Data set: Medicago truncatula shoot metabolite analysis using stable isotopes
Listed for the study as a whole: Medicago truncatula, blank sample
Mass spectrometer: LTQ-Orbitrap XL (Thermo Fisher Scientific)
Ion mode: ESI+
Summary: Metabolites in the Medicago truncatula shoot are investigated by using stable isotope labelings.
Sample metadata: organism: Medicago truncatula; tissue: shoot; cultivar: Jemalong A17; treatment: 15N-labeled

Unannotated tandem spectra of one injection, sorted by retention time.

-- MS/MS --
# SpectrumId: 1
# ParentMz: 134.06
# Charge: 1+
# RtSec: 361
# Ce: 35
87.94,100%;115.96,7%;117.04,3%

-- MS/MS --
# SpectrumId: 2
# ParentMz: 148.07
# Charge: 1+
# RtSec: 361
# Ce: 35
102.07,4%;130.01,100%;131.06,96%

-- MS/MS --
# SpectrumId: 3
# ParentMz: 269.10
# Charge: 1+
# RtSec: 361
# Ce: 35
89.02,1%;134.99,100%;177.04,3%;
251.08,5%

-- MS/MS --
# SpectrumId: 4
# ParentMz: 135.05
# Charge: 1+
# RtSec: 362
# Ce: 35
87.98,26%;88.99,100%;90.10,4%;
116.12,2%;117.01,10%

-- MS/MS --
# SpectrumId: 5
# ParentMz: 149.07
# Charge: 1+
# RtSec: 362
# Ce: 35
103.14,2%;131.01,100%

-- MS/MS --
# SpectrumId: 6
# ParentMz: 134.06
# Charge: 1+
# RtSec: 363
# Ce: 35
87.96,100%;89.04,1%;115.95,6%;
117.03,2%

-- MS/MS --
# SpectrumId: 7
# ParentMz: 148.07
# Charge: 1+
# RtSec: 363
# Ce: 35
102.05,3%;130.01,100%;131.03,96%

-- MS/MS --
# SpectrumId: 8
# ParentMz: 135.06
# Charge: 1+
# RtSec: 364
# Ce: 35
87.96,23%;88.92,100%;90.00,4%;
115.93,2%;117.06,10%

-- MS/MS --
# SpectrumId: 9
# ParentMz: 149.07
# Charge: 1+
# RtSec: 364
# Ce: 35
103.00,2%;131.01,100%

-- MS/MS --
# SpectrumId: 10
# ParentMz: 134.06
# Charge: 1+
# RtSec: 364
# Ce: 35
87.93,100%;115.98,6%;116.99,3%

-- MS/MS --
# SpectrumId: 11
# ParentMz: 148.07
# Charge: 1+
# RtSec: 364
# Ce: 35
102.07,4%;130.07,100%;131.03,92%

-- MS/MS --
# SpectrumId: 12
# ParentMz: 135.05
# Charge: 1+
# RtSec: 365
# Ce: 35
88.07,24%;88.98,100%;89.92,2%;
116.02,2%;117.07,14%

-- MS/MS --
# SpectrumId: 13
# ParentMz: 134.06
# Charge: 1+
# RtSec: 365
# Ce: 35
87.96,100%;88.95,1%;115.98,7%;
117.07,3%

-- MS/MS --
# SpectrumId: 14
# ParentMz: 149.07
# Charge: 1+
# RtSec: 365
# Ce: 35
103.01,3%;131.09,100%

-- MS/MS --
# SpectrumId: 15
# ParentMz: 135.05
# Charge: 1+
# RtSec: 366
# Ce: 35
87.95,21%;89.05,100%;89.95,3%;
115.98,2%;117.05,10%

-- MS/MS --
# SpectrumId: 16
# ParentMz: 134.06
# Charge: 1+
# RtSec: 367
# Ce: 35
87.94,100%;88.98,2%;115.92,7%;
117.03,3%

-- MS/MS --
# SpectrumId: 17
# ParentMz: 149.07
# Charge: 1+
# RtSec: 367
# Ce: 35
85.02,1%;103.02,9%;131.02,100%

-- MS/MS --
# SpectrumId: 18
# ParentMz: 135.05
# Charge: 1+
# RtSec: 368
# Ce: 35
88.00,23%;88.98,100%;90.09,3%;
115.93,2%;117.04,14%;118.00,1%

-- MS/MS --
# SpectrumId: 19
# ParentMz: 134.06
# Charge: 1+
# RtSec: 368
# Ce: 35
87.96,100%;89.08,2%;115.98,9%;
117.04,3%;124.29,2%

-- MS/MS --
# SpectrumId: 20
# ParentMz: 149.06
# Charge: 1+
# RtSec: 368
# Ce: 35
85.11,2%;102.98,15%;131.03,100%

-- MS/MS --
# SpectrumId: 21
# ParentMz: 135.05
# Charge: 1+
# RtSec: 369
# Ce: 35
70.95,3%;88.96,100%;116.96,18%

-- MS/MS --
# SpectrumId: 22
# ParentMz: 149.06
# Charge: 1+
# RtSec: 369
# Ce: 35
84.97,2%;103.04,17%;131.03,100%

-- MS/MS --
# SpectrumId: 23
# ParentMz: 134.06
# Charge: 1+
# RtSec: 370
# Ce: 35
70.01,1%;71.03,1%;87.94,100%;
115.99,14%;116.94,3%;124.41,1%

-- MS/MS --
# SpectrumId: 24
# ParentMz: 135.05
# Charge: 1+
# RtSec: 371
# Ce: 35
71.00,4%;88.94,100%;117.01,26%

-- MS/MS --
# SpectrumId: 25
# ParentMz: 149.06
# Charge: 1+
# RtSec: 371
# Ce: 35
85.02,2%;103.04,17%;131.03,100%

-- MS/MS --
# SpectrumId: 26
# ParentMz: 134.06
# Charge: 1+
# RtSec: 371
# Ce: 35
69.99,2%;71.00,1%;87.92,100%;
88.99,1%;115.96,19%;117.02,3%;
123.10,1%;124.47,2%

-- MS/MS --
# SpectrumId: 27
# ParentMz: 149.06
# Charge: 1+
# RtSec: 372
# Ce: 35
84.95,2%;103.03,21%;131.01,100%

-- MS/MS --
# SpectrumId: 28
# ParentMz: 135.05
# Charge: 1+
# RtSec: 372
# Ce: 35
71.06,5%;89.00,100%;116.94,31%

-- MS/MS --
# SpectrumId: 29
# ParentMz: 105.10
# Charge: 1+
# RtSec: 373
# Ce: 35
61.02,30%;87.04,100%

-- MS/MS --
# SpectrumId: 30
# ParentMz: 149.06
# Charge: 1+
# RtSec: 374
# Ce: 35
84.95,3%;103.12,20%;131.03,100%

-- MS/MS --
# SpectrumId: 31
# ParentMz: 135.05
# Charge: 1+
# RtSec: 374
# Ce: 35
70.92,4%;88.98,100%;116.95,24%

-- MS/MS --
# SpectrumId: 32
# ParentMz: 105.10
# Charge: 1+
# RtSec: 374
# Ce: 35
60.97,17%;86.97,100%

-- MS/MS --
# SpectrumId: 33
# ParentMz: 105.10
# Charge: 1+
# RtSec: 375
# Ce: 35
59.96,4%;61.07,5%;86.07,3%;
86.95,100%;88.03,4%

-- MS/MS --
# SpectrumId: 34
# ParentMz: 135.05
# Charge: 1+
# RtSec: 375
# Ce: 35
71.06,2%;88.94,100%;116.99,19%

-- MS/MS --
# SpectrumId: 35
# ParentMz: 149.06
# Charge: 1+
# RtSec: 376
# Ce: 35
85.00,2%;103.07,17%;131.01,100%

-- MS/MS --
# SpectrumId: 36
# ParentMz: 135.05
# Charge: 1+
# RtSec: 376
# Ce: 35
70.95,2%;87.98,23%;88.97,100%;
89.98,3%;116.02,3%;116.92,21%;
118.10,1%

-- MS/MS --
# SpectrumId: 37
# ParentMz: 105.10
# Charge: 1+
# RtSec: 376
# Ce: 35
61.02,18%;86.94,100%

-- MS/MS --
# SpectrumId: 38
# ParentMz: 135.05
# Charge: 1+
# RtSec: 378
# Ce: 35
70.95,1%;88.00,25%;88.96,100%;
89.99,3%;116.12,4%;117.01,18%;
118.02,1%

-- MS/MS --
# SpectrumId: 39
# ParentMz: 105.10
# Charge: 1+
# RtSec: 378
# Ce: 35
61.03,23%;87.02,100%

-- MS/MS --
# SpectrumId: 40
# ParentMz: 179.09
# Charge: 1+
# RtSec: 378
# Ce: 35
63.00,1%;117.04,2%;133.11,2%;
161.05,100%

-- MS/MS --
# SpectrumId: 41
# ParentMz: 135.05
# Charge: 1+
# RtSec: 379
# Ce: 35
71.02,1%;88.00,26%;88.98,100%;
89.92,3%;99.02,1%;116.06,4%;
117.05,18%

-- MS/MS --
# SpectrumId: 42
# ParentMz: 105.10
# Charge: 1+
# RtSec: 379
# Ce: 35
58.95,2%;60.98,20%;87.03,100%;
87.92,1%

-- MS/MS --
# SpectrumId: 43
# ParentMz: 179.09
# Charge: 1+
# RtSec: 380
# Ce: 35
61.95,1%;63.04,3%;91.05,1%;
117.03,3%;133.02,3%;135.08,3%;
136.09,2%;151.17,1%;161.10,100%;
162.08,1%

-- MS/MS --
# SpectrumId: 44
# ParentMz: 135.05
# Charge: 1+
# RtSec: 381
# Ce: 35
70.97,1%;87.17,1%;88.05,24%;
88.95,100%;90.07,3%;116.11,3%;
117.03,17%;118.02,1%

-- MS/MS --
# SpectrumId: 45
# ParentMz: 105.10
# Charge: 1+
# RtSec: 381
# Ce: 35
59.01,3%;59.93,1%;61.05,29%;
87.04,100%;87.96,1%

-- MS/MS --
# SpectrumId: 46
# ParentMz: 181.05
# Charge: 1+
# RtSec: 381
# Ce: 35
62.91,28%;136.95,100%;163.06,2%

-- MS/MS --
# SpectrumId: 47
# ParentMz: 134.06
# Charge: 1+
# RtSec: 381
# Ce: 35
61.00,1%;87.93,100%;115.95,10%;
117.06,5%

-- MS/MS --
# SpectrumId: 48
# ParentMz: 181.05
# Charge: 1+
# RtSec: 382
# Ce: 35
62.06,7%;62.97,32%;119.04,1%;
136.02,33%;137.03,100%;138.08,2%;
162.28,1%

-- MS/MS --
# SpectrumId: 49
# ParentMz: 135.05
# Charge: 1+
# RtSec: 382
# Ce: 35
89.04,100%;116.95,12%

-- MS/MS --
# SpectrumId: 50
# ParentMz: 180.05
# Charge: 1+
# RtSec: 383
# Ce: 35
61.95,18%;63.02,20%;135.99,100%;
137.01,36%;162.22,5%

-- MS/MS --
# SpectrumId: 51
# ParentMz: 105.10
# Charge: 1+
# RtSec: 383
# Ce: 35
59.08,4%;61.06,23%;86.98,100%

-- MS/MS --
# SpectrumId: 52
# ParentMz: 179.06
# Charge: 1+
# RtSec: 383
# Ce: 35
61.05,5%;62.02,15%;63.03,17%;
71.01,3%;107.00,3%;115.18,2%;
117.08,10%;133.14,16%;135.04,45%;
135.99,48%;137.27,1%;143.00,3%;
161.14,100%;162.18,1%

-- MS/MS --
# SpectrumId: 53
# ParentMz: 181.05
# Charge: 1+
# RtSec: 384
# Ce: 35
62.00,6%;62.94,32%;119.08,1%;
136.05,33%;137.01,100%;138.06,2%

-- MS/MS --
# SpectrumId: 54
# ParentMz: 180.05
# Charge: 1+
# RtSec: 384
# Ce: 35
61.95,19%;62.98,19%;135.97,100%;
137.07,41%;162.04,3%

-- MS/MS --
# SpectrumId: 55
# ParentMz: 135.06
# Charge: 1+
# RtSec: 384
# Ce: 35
88.96,100%;116.96,13%;117.96,1%

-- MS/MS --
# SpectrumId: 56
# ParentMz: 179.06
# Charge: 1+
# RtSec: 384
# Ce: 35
61.04,8%;62.02,25%;63.03,16%;
70.97,2%;107.20,1%;115.12,3%;
117.06,9%;123.30,2%;133.08,13%;
134.93,61%;136.06,100%;143.13,3%;
151.14,4%;161.00,88%

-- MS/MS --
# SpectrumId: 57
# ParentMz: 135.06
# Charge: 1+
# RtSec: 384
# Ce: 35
62.95,70%;80.99,2%;89.03,3%;
90.04,11%;91.08,2%;92.97,58%;
95.02,3%;109.12,1%;118.95,100%;
120.10,1%

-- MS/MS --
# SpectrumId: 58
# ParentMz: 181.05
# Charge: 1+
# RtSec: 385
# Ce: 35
61.99,7%;62.99,33%;92.99,1%;
119.05,2%;136.00,30%;136.98,100%;
138.12,2%

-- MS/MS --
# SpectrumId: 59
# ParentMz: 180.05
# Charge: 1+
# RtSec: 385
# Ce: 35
61.97,21%;62.91,17%;135.98,100%;
136.99,38%;162.04,2%

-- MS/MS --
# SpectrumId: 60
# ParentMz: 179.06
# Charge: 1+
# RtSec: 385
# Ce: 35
60.98,7%;62.01,31%;63.01,21%;
107.02,3%;115.09,4%;117.12,18%;
117.87,1%;133.10,11%;135.03,93%;
136.03,100%;136.96,3%;143.12,6%;
161.12,89%;164.44,1%

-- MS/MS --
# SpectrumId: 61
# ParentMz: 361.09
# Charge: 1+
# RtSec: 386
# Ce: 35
137.11,6%;181.02,100%;182.09,2%;
343.23,1%

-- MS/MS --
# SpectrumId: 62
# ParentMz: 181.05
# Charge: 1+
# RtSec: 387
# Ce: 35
61.94,6%;62.95,30%;92.95,1%;
136.01,28%;137.03,100%;138.09,3%

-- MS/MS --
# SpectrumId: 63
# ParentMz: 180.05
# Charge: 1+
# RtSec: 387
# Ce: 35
61.95,20%;62.91,18%;135.96,100%;
137.02,40%;162.00,2%

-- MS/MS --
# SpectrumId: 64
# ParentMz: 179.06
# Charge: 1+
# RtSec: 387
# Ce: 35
61.00,8%;61.96,41%;63.06,23%;
71.06,2%;107.01,1%;115.03,7%;
117.08,19%;119.03,1%;133.10,10%;
135.02,84%;136.10,100%;143.15,4%;
161.16,63%;162.17,1%

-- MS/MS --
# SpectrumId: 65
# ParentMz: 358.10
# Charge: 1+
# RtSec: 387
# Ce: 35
135.99,9%;137.03,22%;180.10,100%;
181.13,81%;231.16,7%;233.33,7%;
260.24,12%;272.40,10%;315.21,8%;
316.24,19%;317.19,6%;318.29,9%;
324.93,14%;342.18,9%

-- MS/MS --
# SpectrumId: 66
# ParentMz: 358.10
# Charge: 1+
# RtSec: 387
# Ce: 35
119.00,1%;137.00,7%;181.00,100%;
182.10,2%;231.14,1%;317.13,2%

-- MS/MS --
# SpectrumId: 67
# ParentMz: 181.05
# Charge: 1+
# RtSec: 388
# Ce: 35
61.97,6%;62.96,33%;119.10,1%;
136.05,35%;137.05,100%;138.02,2%

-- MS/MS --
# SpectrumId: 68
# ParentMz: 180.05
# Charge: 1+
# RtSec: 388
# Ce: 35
61.93,20%;63.02,19%;135.96,100%;
137.01,41%;162.06,2%

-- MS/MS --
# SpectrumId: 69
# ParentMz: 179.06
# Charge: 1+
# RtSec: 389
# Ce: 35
61.00,9%;62.02,40%;63.05,27%;
71.02,3%;115.02,2%;117.12,24%;
117.98,2%;133.07,18%;134.99,99%;
136.00,100%;136.97,3%;143.08,4%;
161.04,81%;162.03,2%

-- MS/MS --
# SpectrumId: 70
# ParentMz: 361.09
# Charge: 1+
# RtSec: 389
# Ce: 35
137.01,6%;181.05,100%;182.14,3%;
231.29,1%

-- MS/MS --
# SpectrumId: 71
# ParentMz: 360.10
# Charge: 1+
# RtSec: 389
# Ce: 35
180.15,100%;181.12,83%;182.07,3%;
230.20,6%;231.16,7%;259.54,3%;
298.20,7%;300.17,3%;316.16,7%;
324.75,16%;332.25,4%;341.08,3%;
342.28,10%;360.49,4%

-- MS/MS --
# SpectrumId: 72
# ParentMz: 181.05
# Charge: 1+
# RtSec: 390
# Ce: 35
62.04,7%;62.96,33%;119.03,1%;
136.12,37%;137.02,100%;138.01,3%

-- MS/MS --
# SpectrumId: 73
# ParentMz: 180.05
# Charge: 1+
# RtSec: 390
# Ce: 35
61.91,19%;62.95,18%;117.99,1%;
135.99,100%;137.06,41%;162.14,3%

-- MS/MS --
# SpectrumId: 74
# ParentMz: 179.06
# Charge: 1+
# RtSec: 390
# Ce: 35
60.94,10%;62.00,29%;63.03,34%;
71.02,4%;107.15,2%;115.10,4%;
117.15,19%;118.07,1%;133.16,23%;
135.01,77%;136.06,86%;143.00,3%;
151.06,3%;161.09,100%

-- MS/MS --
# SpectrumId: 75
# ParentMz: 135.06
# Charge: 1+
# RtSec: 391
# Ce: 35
88.98,100%;116.93,12%;118.08,1%

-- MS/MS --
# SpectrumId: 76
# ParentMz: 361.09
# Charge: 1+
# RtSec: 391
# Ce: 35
136.93,7%;178.93,1%;180.23,5%;
181.09,100%;182.13,3%;231.16,1%;
325.09,1%;343.20,1%

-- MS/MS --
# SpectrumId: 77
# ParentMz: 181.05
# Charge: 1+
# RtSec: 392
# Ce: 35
61.96,7%;62.96,29%;93.08,1%;
119.02,1%;136.01,33%;137.00,100%;
138.03,2%

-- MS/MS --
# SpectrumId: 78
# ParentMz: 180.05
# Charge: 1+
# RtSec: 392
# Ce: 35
62.00,20%;63.04,19%;136.00,100%;
136.98,37%;162.14,3%

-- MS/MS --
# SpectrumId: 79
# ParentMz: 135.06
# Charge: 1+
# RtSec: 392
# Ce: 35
88.97,100%;116.99,12%

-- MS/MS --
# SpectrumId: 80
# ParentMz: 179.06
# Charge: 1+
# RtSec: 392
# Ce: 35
61.04,6%;61.90,21%;63.03,24%;
71.06,3%;115.11,4%;117.06,26%;
133.13,22%;134.94,51%;136.04,61%;
137.16,3%;143.14,2%;151.08,3%;
161.13,100%;162.25,2%

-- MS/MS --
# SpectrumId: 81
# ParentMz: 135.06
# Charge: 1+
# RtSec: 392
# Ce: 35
57.06,2%;62.93,69%;81.10,3%;
88.96,7%;90.02,23%;91.06,5%;
92.95,59%;95.12,6%;109.15,4%;
118.90,100%;120.06,2%

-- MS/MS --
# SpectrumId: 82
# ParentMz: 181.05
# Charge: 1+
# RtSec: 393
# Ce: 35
61.97,6%;62.97,32%;136.01,32%;
137.01,100%;138.04,2%;162.28,1%

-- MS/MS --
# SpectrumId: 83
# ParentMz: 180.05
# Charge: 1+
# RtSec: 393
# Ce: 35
61.93,19%;62.94,19%;87.91,1%;
118.09,1%;136.00,100%;137.02,37%;
162.16,4%

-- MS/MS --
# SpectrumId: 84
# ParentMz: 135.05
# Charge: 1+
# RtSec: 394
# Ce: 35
88.93,100%;116.94,14%

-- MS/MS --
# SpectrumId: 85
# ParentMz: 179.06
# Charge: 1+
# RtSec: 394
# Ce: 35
61.04,4%;61.97,17%;62.97,26%;
71.01,4%;107.15,2%;115.07,4%;
117.01,26%;133.02,22%;135.02,41%;
136.03,49%;137.13,2%;143.13,2%;
151.13,4%;161.17,100%

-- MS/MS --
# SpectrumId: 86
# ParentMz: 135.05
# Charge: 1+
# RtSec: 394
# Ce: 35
56.98,1%;62.95,64%;74.90,1%;
81.04,5%;88.98,9%;89.94,27%;
91.08,6%;93.05,55%;95.03,8%;
109.08,4%;110.03,1%;118.99,100%;
120.11,2%

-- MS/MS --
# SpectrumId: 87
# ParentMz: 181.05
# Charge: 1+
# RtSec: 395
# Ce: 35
61.94,7%;62.95,32%;119.06,1%;
136.02,33%;137.03,100%;138.15,2%;
162.99,1%

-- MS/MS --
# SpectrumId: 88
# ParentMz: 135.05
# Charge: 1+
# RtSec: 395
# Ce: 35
88.97,100%;116.93,14%

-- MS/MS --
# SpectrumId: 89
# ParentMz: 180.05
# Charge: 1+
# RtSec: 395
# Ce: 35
61.91,18%;62.94,19%;88.01,3%;
117.96,2%;134.17,1%;135.95,100%;
137.05,40%;162.08,4%;163.11,1%

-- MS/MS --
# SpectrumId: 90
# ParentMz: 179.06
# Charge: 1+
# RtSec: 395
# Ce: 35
60.98,2%;62.02,15%;62.95,24%;
70.94,5%;107.09,2%;115.13,3%;
117.09,26%;133.10,22%;135.01,35%;
136.07,42%;137.22,3%;143.06,2%;
151.06,4%;161.08,100%

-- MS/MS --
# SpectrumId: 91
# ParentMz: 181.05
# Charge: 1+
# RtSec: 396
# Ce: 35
62.01,7%;62.97,32%;119.11,1%;
136.01,29%;136.97,100%;138.09,3%;
162.18,1%;163.04,2%
